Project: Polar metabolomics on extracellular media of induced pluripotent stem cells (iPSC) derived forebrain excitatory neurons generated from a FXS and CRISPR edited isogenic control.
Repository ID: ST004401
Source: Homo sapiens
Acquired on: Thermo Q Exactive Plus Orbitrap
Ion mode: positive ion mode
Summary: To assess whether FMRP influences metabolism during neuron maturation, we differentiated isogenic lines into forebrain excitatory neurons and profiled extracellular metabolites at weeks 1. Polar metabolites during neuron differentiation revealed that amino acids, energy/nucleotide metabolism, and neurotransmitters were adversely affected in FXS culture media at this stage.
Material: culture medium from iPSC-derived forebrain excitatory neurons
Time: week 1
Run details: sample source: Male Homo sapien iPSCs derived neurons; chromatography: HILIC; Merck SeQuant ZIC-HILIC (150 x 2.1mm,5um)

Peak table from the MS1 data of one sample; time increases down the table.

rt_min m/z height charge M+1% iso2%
7.40 156.138 3.3e4 - - -
7.40 71.061 3.1e4 - - -
7.42 199.083 1.2e5 - - -
7.42 313.176 8.2e4 - - -
7.42 149.082 8.1e4 - - -
7.42 279.093 3.9e4 - - -
7.42 183.149 3.7e4 - - -
7.42 172.169 3.7e4 - - -
7.42 131.061 3.5e4 - - -
7.45 255.101 4.4e5 - - -
7.45 208.133 7.9e4 - - -
7.45 198.965 5.4e4 - - -
7.45 353.207 5.0e4 - - -
7.47 82.945 8.2e4 - - -
7.47 292.035 7.0e4 - - -
7.47 128.107 5.7e4 - - -
7.47 105.066 5.6e4 - - -
7.47 212.109 4.4e4 - - -
7.47 143.004 4.3e4 - - -
7.47 254.175 4.3e4 - - -
7.47 186.149 4.2e4 - - -
7.47 226.122 3.7e4 - - -
7.47 177.113 3.7e4 - - -
7.47 206.117 3.1e4 - - -
7.47 159.149 3.0e4 - - -
7.47 119.093 2.9e4 - - -
7.50 124.087 3.6e5 - - -
7.50 181.061 3.3e5 1 12 -
7.50 319.093 1.9e5 - - -
7.50 80.948 1.9e5 - - -
7.50 212.103 1.5e5 - - -
7.50 118.090 1.4e5 - - -
7.50 168.083 8.0e4 - - -
7.50 240.142 7.7e4 - - -
7.50 127.050 5.5e4 - - -
7.50 105.070 4.5e4 - - -
7.50 112.095 2.9e4 - - -
7.52 316.100 1.3e5 - - -
7.52 365.207 1.0e5 - - -
7.52 161.096 8.8e4 - - -
7.52 338.082 6.9e4 - - -
7.52 133.076 6.0e4 - - -
7.52 174.995 4.0e4 - - -
7.52 173.071 3.3e4 - - -
7.55 144.102 2.8e5 - - -
7.55 101.108 2.6e5 - - -
7.55 118.082 1.2e5 - - -
7.55 402.148 1.1e5 - - -
7.55 169.074 1.0e5 - - -
7.55 341.075 8.5e4 - - -
7.55 141.102 7.8e4 - - -
7.55 172.060 6.8e4 - - -
7.55 100.051 5.7e4 - - -
7.55 185.128 5.4e4 - - -
7.55 214.943 5.1e4 - - -
7.55 151.062 5.1e4 - - -
7.55 342.118 5.0e4 - - -
7.55 200.165 4.2e4 - - -
7.55 214.107 3.3e4 - - -
7.57 248.113 2.8e5 - - -
7.57 258.097 1.3e5 - - -
7.57 362.155 7.9e4 - - -
7.57 241.102 5.3e4 - - -
7.57 194.081 3.2e4 - - -
7.57 215.103 2.4e4 - - -
7.59 260.124 1.3e5 - - -
7.59 230.102 1.3e5 - - -
7.59 717.061 4.8e4 - - -
7.59 163.133 4.7e4 - - -
7.59 152.983 4.1e4 - - -
7.59 188.129 4.0e4 - - -
7.59 236.164 3.7e4 - - -
7.59 73.529 2.9e4 - - -
7.62 156.984 3.1e5 - - -
7.62 340.047 7.7e4 - - -
7.62 497.060 6.4e4 - - -
7.62 501.054 6.4e4 - - -
7.62 711.069 6.1e4 - - -
7.62 194.010 5.0e4 - - -
7.62 233.872 4.5e4 - - -
7.62 212.063 4.3e4 - - -
7.62 231.874 4.0e4 - - -
7.62 216.940 3.3e4 - - -
7.62 224.134 3.3e4 - - -
7.62 193.122 3.3e4 - - -
7.62 130.098 3.2e4 - - -
7.62 220.119 2.5e4 - - -
7.64 74.061 3.3e5 - - -
7.64 212.087 1.7e5 - - -
7.64 183.086 1.6e5 - - -
7.64 165.076 1.5e5 - - -
7.64 180.087 1.2e5 - - -
7.64 129.055 1.1e5 - - -
7.64 147.065 1.0e5 - - -
7.64 713.067 1.0e5 - - -
7.64 215.094 9.9e4 - - -
7.64 196.097 9.7e4 - - -
7.64 383.217 9.1e4 - - -
7.64 182.033 9.0e4 - - -
7.64 448.050 7.3e4 - - -
7.64 715.064 7.3e4 - - -
7.64 446.054 7.2e4 - - -
7.64 240.086 6.2e4 - - -
7.64 179.041 5.7e4 - - -
7.64 304.087 5.6e4 - - -
7.64 444.056 5.4e4 - - -
7.64 285.047 5.1e4 - - -
7.64 237.164 4.2e4 - - -
7.64 238.144 3.3e4 - - -
7.67 102.055 4.3e5 - - -
7.67 198.011 2.5e5 - - -
7.67 338.050 9.1e4 - - -
7.67 200.007 8.8e4 - - -
7.67 141.006 7.6e4 - - -
7.67 241.032 6.2e4 - - -
7.67 336.053 5.5e4 - - -
7.67 188.092 5.4e4 - - -
7.67 83.050 5.2e4 - - -
7.67 97.029 4.3e4 - - -
7.67 115.958 3.5e4 - - -
7.67 99.044 3.3e4 - - -
7.67 178.086 3.2e4 - - -
7.67 147.055 2.8e4 - - -
7.69 246.097 2.6e5 - - -
7.69 158.981 1.2e5 - - -
7.69 152.107 4.9e4 - - -
7.69 340.064 4.3e4 - - -
7.69 196.007 4.1e4 - - -
7.69 206.067 3.7e4 - - -
7.71 265.111 1.5e5 - - -
7.71 216.086 1.2e5 - - -
7.71 134.081 7.1e4 - - -
7.71 129.074 6.0e4 - - -
7.71 184.030 4.8e4 - - -
7.71 149.096 4.1e4 - - -
7.74 144.066 3.7e5 - - -
7.74 234.097 3.5e5 - - -
7.74 284.133 1.3e5 - - -
7.74 120.056 1.3e5 - - -
7.74 118.082 1.2e5 - - -
7.74 268.104 7.2e4 - - -
7.74 137.046 4.9e4 - - -
7.74 75.056 4.3e4 - - -
7.76 326.082 2.7e5 - - -
7.76 347.094 1.8e5 - - -
7.76 445.128 7.7e4 - - -
7.76 174.087 4.9e4 - - -
7.76 226.107 4.7e4 - - -
7.76 153.066 3.5e4 - - -
7.79 320.074 1.7e5 - - -
7.79 515.189 9.4e4 - - -
7.79 118.083 7.4e4 - - -
7.79 284.197 6.5e4 - - -
7.79 100.040 6.1e4 - - -
7.79 280.088 5.8e4 - - -
7.79 428.275 5.3e4 - - -
7.79 416.373 4.8e4 - - -
7.81 424.115 1.3e5 - - -
7.81 247.140 7.9e4 - - -
7.81 150.077 7.7e4 - - -
7.81 393.117 6.8e4 - - -
7.81 461.105 6.5e4 - - -
7.81 405.199 6.1e4 - - -
7.81 170.129 5.9e4 - - -
7.81 423.146 5.4e4 - - -
7.81 167.154 4.5e4 - - -
7.83 86.061 2.4e5 - - -
7.83 212.084 1.7e5 - - -
7.83 213.094 1.4e5 - - -
7.83 198.043 1.2e5 - - -
7.83 215.158 4.4e4 - - -
7.83 179.093 4.4e4 - - -
7.83 123.092 4.3e4 - - -
7.86 120.061 4.2e5 1 13 -
7.86 283.075 1.7e5 - - -
7.86 120.056 1.5e5 - - -
7.86 305.069 1.5e5 - - -
7.86 240.095 9.4e4 - - -
7.86 175.098 4.6e4 - - -
7.86 171.138 4.2e4 - - -
7.86 83.086 2.9e4 - - -
7.88 217.062 4.1e5 - - -
7.88 190.107 2.5e5 - - -
7.88 299.053 2.0e5 - - -
7.88 214.012 1.9e5 - - -
7.88 402.133 1.4e5 - - -
7.88 120.075 1.2e5 - - -
7.88 317.025 1.2e5 - - -
7.88 173.041 1.1e5 - - -
7.88 274.071 1.1e5 - - -
7.88 382.149 6.7e4 - - -
7.88 358.197 6.1e4 - - -
7.88 193.108 3.5e4 - - -
7.91 396.129 3.6e5 - - -
7.91 124.079 3.5e5 - - -
7.91 98.060 3.5e5 - - -
7.91 391.101 2.6e5 - - -
7.91 172.116 2.6e5 - - -
7.91 195.080 2.6e5 - - -
7.91 142.048 1.7e5 - - -
7.91 316.100 1.6e5 - - -
7.91 261.121 1.3e5 - - -
7.91 75.057 1.2e5 - - -
7.91 148.097 1.2e5 - - -
7.91 169.072 1.0e5 - - -
7.91 537.156 8.6e4 - - -
7.91 272.999 7.9e4 - - -
7.91 440.092 7.7e4 - - -
7.91 418.098 7.7e4 - - -
7.91 195.113 7.3e4 - - -
7.91 235.073 6.9e4 - - -
7.91 128.954 6.3e4 - - -
7.91 416.097 6.0e4 - - -
7.91 521.179 5.9e4 - - -
7.91 559.139 5.8e4 - - -
7.91 76.040 5.4e4 - - -
7.91 315.096 4.7e4 - - -
7.91 207.029 4.1e4 - - -
7.93 121.063 4.0e5 - - -
7.93 198.080 1.9e5 - - -
7.93 139.988 1.5e5 - - -
7.93 77.071 1.4e5 - - -
7.93 176.092 1.2e5 - - -
7.93 277.062 1.2e5 - - -
7.93 196.039 1.2e5 - - -
7.93 106.069 1.1e5 - - -
7.93 103.052 1.1e5 - - -
7.93 85.029 1.0e5 - - -
7.93 216.008 9.2e4 - - -
7.93 223.075 8.7e4 - - -
7.93 436.083 8.5e4 - - -
7.93 137.071 7.9e4 - - -
7.93 154.053 7.3e4 - - -
7.93 458.066 7.3e4 - - -
7.93 472.178 7.3e4 - - -
7.93 308.115 6.9e4 - - -
7.93 390.105 6.5e4 - - -
7.93 167.118 6.4e4 - - -
7.93 208.986 6.0e4 - - -
7.93 187.108 5.8e4 - - -
7.93 245.056 5.6e4 - - -
7.93 141.072 5.6e4 - - -
7.93 82.066 5.5e4 - - -
7.93 470.143 5.4e4 - - -
7.93 241.102 5.0e4 - - -
7.95 214.067 4.4e5 - - -
7.95 230.045 3.6e5 - - -
7.95 375.117 2.3e5 - - -
7.95 228.087 2.0e5 - - -
7.95 251.017 1.8e5 - - -
7.95 217.067 1.3e5 - - -
7.95 206.991 1.3e5 - - -
7.95 295.043 1.0e5 - - -
7.95 261.093 8.0e4 - - -
7.95 277.139 6.8e4 - - -
7.95 141.983 6.1e4 - - -
7.95 571.107 5.5e4 - - -
7.95 502.276 4.0e4 - - -
7.98 380.151 3.6e5 1 26 -
7.98 202.107 2.3e5 - - -
7.98 161.092 2.2e5 - - -
7.98 120.054 2.2e5 - - -
7.98 319.093 1.9e5 - - -
7.98 74.063 1.4e5 - - -
7.98 414.101 1.4e5 - - -
7.98 120.109 1.1e5 - - -
7.98 330.096 9.0e4 - - -
7.98 235.180 8.8e4 - - -
7.98 252.144 7.7e4 - - -
7.98 74.065 7.7e4 - - -
7.98 339.596 7.1e4 - - -
7.98 175.119 6.5e4 - - -
7.98 217.170 5.9e4 - - -
7.98 212.064 5.7e4 - - -
7.98 254.175 4.0e4 - - -
8.00 190.051 3.6e5 - - -
8.00 120.081 3.2e5 - - -
8.00 222.116 2.7e5 - - -
8.00 182.085 2.4e5 - - -
8.00 204.066 2.2e5 - - -
8.00 180.062 1.4e5 - - -
8.00 75.057 1.0e5 - - -
8.00 144.993 1.0e5 - - -
8.00 233.044 7.8e4 - - -
8.00 494.162 7.7e4 - - -
8.00 189.018 7.6e4 - - -
8.00 353.123 6.7e4 - - -
8.00 314.085 6.3e4 - - -
8.00 166.065 5.1e4 - - -
8.00 281.030 4.9e4 - - -
8.03 156.042 3.8e5 - - -
8.03 184.097 2.7e5 - - -
8.03 193.095 2.6e5 - - -
8.03 206.025 2.0e5 - - -
8.03 180.138 1.5e5 - - -
8.03 279.170 1.2e5 - - -
8.03 257.147 1.2e5 - - -
8.03 244.098 1.2e5 - - -
8.03 170.065 8.4e4 - - -
8.03 156.088 7.9e4 - - -
8.03 112.076 7.7e4 - - -
8.03 408.128 7.3e4 - - -
8.03 160.097 6.9e4 - - -
8.03 186.160 6.8e4 - - -
8.03 335.158 6.5e4 - - -
8.03 240.142 5.6e4 - - -
8.03 224.134 4.7e4 - - -
8.03 229.118 3.7e4 - - -
8.05 445.165 4.2e5 1 16 -
8.05 156.069 2.4e5 - - -
8.05 401.060 1.1e5 - - -
8.05 414.133 1.0e5 - - -
8.05 210.076 7.8e4 - - -
8.05 457.133 6.4e4 - - -
8.05 199.108 6.2e4 - - -
8.05 343.153 5.5e4 - - -
8.05 284.197 4.9e4 - - -
8.07 392.151 1.6e5 - - -
8.07 238.092 1.4e5 - - -
8.07 110.067 8.0e4 - - -
8.07 287.028 7.8e4 - - -
8.07 275.103 6.7e4 - - -
8.07 286.071 6.6e4 - - -
8.07 173.129 4.2e4 - - -
8.10 184.060 1.1e5 - - -
8.10 353.036 9.2e4 - - -
8.10 118.083 9.0e4 - - -
8.10 146.060 4.4e4 - - -
8.12 126.092 1.4e5 - - -
8.12 156.096 1.4e5 - - -
8.12 178.071 1.3e5 - - -
8.12 156.058 1.1e5 - - -
8.12 168.102 6.4e4 - - -
8.12 296.066 5.7e4 - - -
8.12 403.055 4.8e4 - - -
8.12 428.275 4.6e4 - - -
8.15 111.069 1.9e5 - - -
8.15 251.054 1.9e5 - - -
8.15 391.043 1.9e5 - - -
8.15 252.048 1.5e5 - - -
8.15 94.062 1.3e5 - - -
8.15 156.066 1.3e5 - - -
8.15 156.139 8.2e4 - - -
8.15 212.128 7.0e4 - - -
8.15 600.135 6.9e4 - - -
8.15 339.059 5.8e4 - - -
8.15 411.128 5.2e4 - - -
8.15 601.135 5.0e4 - - -
8.17 216.066 2.4e5 - - -
8.17 129.139 1.0e5 - - -
8.17 194.078 9.9e4 - - -
8.17 183.113 8.7e4 - - -
8.17 169.097 8.5e4 - - -
8.17 179.056 7.9e4 - - -
8.17 156.102 6.5e4 - - -
8.17 82.066 5.8e4 - - -
8.17 235.075 5.2e4 - - -
8.17 152.107 4.5e4 - - -
8.17 115.050 4.4e4 - - -
8.17 199.056 4.2e4 - - -
8.19 331.111 4.0e5 1 15 -
8.19 70.066 3.4e5 - - -
8.19 390.045 2.0e5 - - -
8.19 184.079 9.9e4 - - -
8.19 254.021 8.4e4 - - -
8.19 348.070 7.8e4 - - -
8.19 300.119 5.4e4 - - -
8.19 81.034 4.2e4 - - -
8.22 100.112 3.5e5 - - -
8.22 182.092 1.9e5 - - -
8.22 198.076 1.5e5 - - -
8.22 110.075 1.1e5 - - -
8.22 140.002 9.3e4 - - -
8.22 154.050 9.3e4 - - -
8.22 400.244 7.5e4 - - -
8.22 123.092 6.8e4 - - -
8.22 167.093 4.4e4 - - -
8.24 114.066 2.1e5 - - -
8.24 136.087 1.4e5 - - -
8.24 154.098 1.1e5 - - -
8.24 405.199 9.9e4 - - -
8.24 181.028 8.8e4 - - -
8.24 168.066 8.3e4 - - -
8.24 238.118 7.4e4 - - -
8.24 165.102 7.2e4 - - -
8.24 340.111 7.1e4 - - -
8.24 340.092 6.9e4 - - -
8.24 156.014 6.5e4 - - -
8.27 110.060 3.1e5 - - -
8.27 130.044 2.6e5 - - -
8.27 204.087 1.9e5 - - -
8.27 220.108 1.7e5 - - -
8.27 212.103 1.6e5 - - -
8.27 165.051 1.5e5 - - -
8.27 152.071 1.4e5 - - -
8.27 118.082 1.3e5 - - -
8.27 110.068 1.2e5 - - -
8.27 150.103 1.1e5 - - -
8.27 140.071 9.9e4 - - -
8.27 139.050 9.1e4 - - -
